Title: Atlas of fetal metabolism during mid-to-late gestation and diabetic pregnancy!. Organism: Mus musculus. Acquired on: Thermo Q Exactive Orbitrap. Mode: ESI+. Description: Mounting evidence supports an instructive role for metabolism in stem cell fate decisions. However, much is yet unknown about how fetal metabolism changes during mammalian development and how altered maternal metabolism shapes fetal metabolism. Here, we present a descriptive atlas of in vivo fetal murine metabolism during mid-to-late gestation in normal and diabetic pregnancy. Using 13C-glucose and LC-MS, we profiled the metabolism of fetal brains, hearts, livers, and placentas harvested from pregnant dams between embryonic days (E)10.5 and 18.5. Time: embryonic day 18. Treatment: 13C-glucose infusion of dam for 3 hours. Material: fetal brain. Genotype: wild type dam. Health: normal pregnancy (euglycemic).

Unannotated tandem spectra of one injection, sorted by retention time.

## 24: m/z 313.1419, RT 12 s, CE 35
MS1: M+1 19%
mz | int %
---: | ---:
91.0545 | 100
149.0229 | 39
164.1064 | 2
176.1062 | 2
193.1333 | 11
221.1286 | 3

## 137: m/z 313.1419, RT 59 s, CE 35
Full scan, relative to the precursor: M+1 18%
mz | int %
---: | ---:
91.0545 | 100
91.0786 | 2
149.0229 | 45
176.1079 | 4
193.1335 | 12
221.1281 | 2
239.1395 | 4

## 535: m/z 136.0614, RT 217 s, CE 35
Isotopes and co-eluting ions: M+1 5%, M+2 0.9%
mz | int %
---: | ---:
119.0350 | 1
136.0615 | 100

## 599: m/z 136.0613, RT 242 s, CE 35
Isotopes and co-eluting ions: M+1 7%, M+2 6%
mz | int %
---: | ---:
119.0347 | 1
136.0614 | 100

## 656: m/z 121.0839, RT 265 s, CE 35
mz | int %
---: | ---:
86.9842 | 19
96.0449 | 19
100.0243 | 100
118.0349 | 63
118.8578 | 19

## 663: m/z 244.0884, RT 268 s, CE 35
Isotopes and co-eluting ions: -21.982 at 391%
mz | int %
---: | ---:
69.9205 | 26
78.9065 | 28
86.0970 | 34
88.9782 | 30
113.0348 | 100
116.0276 | 34
125.1077 | 65
151.8097 | 33
176.0033 | 38
179.8284 | 32
182.9648 | 29
221.0481 | 31
233.0993 | 35

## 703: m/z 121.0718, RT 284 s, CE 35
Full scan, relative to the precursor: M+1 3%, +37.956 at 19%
mz | int %
---: | ---:
61.0402 | 100

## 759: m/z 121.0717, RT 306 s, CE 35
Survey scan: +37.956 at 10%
mz | int %
---: | ---:
52.7732 | 10
54.6177 | 11
62.1101 | 11
76.5430 | 17
84.7692 | 13
91.2855 | 15
100.0244 | 100
118.0348 | 88

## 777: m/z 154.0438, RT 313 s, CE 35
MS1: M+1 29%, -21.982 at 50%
mz | int %
---: | ---:
54.8928 | 11
61.9587 | 11
95.0607 | 21
110.0713 | 100
130.0431 | 13

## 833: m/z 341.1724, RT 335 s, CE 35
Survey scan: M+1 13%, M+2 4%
mz | int %
---: | ---:
212.0944 | 100

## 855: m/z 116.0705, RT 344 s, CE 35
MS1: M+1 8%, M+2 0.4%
mz | int %
---: | ---:
70.0656 | 100
116.0706 | 46

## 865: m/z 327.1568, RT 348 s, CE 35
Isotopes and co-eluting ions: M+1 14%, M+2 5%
mz | int %
---: | ---:
212.0943 | 100

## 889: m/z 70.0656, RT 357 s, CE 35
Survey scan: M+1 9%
mz | int %
---: | ---:
68.0500 | 2
70.0656 | 100

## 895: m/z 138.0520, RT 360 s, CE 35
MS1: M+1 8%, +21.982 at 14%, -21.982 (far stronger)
mz | int %
---: | ---:
58.8965 | 4
126.9231 | 5
138.0535 | 100

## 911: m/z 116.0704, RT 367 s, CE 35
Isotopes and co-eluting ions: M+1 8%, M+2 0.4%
mz | int %
---: | ---:
70.0656 | 100
116.0706 | 46

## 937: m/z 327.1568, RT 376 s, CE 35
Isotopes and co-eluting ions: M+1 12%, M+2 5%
mz | int %
---: | ---:
212.0945 | 100

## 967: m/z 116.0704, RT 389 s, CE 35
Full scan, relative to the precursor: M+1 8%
mz | int %
---: | ---:
70.0657 | 100
116.0706 | 46

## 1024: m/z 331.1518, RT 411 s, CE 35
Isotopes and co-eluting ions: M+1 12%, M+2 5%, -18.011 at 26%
mz | int %
---: | ---:
212.0945 | 100

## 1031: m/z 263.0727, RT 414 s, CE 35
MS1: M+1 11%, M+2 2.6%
mz | int %
---: | ---:
173.0420 | 2
263.0730 | 100

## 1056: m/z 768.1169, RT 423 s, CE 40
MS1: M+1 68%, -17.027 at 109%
mz | int %
---: | ---:
72.9875 | 3
126.0216 | 100
147.0147 | 4
187.1495 | 4
251.0357 | 67
251.0599 | 6
376.0496 | 7
465.8055 | 4
503.9243 | 5

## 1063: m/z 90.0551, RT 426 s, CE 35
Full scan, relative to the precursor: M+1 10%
mz | int %
---: | ---:
72.0814 | 14
90.0552 | 100

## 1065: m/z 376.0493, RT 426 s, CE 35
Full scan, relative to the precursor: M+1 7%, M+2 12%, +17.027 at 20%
mz | int %
---: | ---:
126.0217 | 100

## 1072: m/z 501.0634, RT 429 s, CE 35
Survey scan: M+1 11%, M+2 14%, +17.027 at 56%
mz | int %
---: | ---:
126.0218 | 100
251.0360 | 5

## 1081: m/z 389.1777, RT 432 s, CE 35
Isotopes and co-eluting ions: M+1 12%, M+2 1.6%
mz | int %
---: | ---:
86.0967 | 3
104.1071 | 100
124.9996 | 5
184.0729 | 7
258.1094 | 39

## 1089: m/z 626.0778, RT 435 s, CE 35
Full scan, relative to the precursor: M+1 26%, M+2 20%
mz | int %
---: | ---:
126.0217 | 100
251.0359 | 30

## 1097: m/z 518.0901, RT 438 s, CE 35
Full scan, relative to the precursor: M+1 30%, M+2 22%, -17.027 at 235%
mz | int %
---: | ---:
126.0218 | 100
251.0360 | 22

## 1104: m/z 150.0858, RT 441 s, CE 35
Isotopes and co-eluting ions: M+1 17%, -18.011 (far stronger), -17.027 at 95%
mz | int %
---: | ---:
86.0514 | 53
87.0547 | 22
103.0779 | 5
104.0618 | 2
104.0810 | 3
133.0597 | 100
150.0861 | 10

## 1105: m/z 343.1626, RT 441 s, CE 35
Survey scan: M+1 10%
mz | int %
---: | ---:
90.0552 | 4
132.0765 | 34
212.0945 | 100

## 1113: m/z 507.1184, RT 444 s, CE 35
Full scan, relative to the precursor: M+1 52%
mz | int %
---: | ---:
132.0764 | 100

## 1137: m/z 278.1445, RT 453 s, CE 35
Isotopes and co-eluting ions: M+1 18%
mz | int %
---: | ---:
90.0552 | 12
132.0765 | 100
163.0609 | 35

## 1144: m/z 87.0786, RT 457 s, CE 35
mz | int %
---: | ---:
65.4734 | 9
68.2588 | 8
70.0293 | 17
70.0374 | 100

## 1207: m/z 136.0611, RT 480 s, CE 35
mz | int %
---: | ---:
55.9944 | 4
74.0241 | 84
75.0275 | 33
76.0310 | 96
88.0075 | 5
89.0429 | 89
90.0464 | 100
118.0408 | 35
136.0619 | 69

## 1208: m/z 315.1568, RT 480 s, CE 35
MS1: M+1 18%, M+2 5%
mz | int %
---: | ---:
184.0730 | 15
212.0945 | 100

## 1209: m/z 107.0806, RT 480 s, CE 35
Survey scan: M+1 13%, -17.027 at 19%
mz | int %
---: | ---:
60.0450 | 2
61.0484 | 8
71.0601 | 2
72.0441 | 18
89.0704 | 28
90.0545 | 100
107.0808 | 8

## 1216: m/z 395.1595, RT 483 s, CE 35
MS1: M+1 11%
mz | int %
---: | ---:
86.0967 | 4
184.0730 | 100

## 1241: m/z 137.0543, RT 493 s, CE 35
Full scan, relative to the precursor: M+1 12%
mz | int %
---: | ---:
50.6804 | 20
51.0408 | 22
76.0308 | 95
90.4063 | 23
91.0499 | 100
104.3912 | 24

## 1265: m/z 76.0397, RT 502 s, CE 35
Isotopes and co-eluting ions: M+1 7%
mz | int %
---: | ---:
50.8674 | 25
51.0856 | 19
56.0468 | 21
57.7438 | 20
58.0660 | 19
66.8128 | 29
76.0398 | 100

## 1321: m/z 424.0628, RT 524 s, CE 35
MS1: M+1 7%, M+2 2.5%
mz | int %
---: | ---:
142.0260 | 100

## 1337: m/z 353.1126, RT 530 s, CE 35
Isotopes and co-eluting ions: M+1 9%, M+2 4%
mz | int %
---: | ---:
212.0944 | 100

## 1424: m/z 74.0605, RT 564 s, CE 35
mz | int %
---: | ---:
51.6555 | 69
58.0657 | 100
66.6789 | 78

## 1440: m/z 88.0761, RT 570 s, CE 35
mz | int %
---: | ---:
52.3949 | 10
55.4643 | 11
68.4080 | 10
72.0814 | 100
85.2063 | 14

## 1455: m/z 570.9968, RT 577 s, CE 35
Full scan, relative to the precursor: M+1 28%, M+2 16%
mz | int %
---: | ---:
97.0286 | 13
136.0614 | 100
178.0719 | 29
214.0717 | 9
232.0823 | 44
250.0930 | 11
268.1026 | 2
298.8955 | 12
314.9506 | 3
316.9064 | 40
335.9726 | 5
353.9841 | 7
370.0379 | 5
370.9170 | 3
376.9063 | 16
388.0490 | 12
394.9149 | 3
412.9258 | 3
415.9388 | 7
433.9495 | 10
450.0043 | 9
468.0151 | 36
529.9706 | 12

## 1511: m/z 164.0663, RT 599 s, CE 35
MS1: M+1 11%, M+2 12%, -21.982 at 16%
mz | int %
---: | ---:
55.9826 | 28
73.0650 | 26
98.1015 | 28
118.0864 | 32
120.0809 | 100
124.0869 | 98
149.0233 | 54
160.1978 | 31

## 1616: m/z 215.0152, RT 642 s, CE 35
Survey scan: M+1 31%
mz | int %
---: | ---:
90.0920 | 23
91.0950 | 25
127.1121 | 27
169.0129 | 21
203.1328 | 19
215.0156 | 100

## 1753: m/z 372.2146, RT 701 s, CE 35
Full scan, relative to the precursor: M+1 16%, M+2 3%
mz | int %
---: | ---:
161.1280 | 2
212.0945 | 100

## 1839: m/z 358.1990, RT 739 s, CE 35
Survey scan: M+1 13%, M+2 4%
mz | int %
---: | ---:
212.0945 | 100

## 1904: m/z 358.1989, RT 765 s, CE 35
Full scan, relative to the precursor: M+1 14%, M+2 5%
mz | int %
---: | ---:
212.0944 | 100

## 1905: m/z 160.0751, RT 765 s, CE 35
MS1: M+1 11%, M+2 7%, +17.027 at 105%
mz | int %
---: | ---:
50.6158 | 72
62.2380 | 78
66.1055 | 92
70.2844 | 77
78.9675 | 82
90.7306 | 97
108.3609 | 93
123.2680 | 100
123.6103 | 90
125.0739 | 85
141.4486 | 92

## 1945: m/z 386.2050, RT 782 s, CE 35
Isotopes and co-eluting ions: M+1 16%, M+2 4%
mz | int %
---: | ---:
60.0562 | 5
70.0657 | 2
116.0707 | 7
130.0975 | 2
158.0919 | 6
175.1186 | 100
212.0945 | 79

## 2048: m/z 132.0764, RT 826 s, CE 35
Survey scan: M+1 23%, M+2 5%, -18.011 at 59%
mz | int %
---: | ---:
82.9438 | 7
86.0604 | 9
86.0970 | 30
90.0553 | 100
132.0770 | 83

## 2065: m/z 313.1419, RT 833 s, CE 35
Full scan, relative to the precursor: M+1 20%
mz | int %
---: | ---:
91.0545 | 100
149.0230 | 40
166.1216 | 2
176.0246 | 3
176.1070 | 3
193.1329 | 7
221.1284 | 3
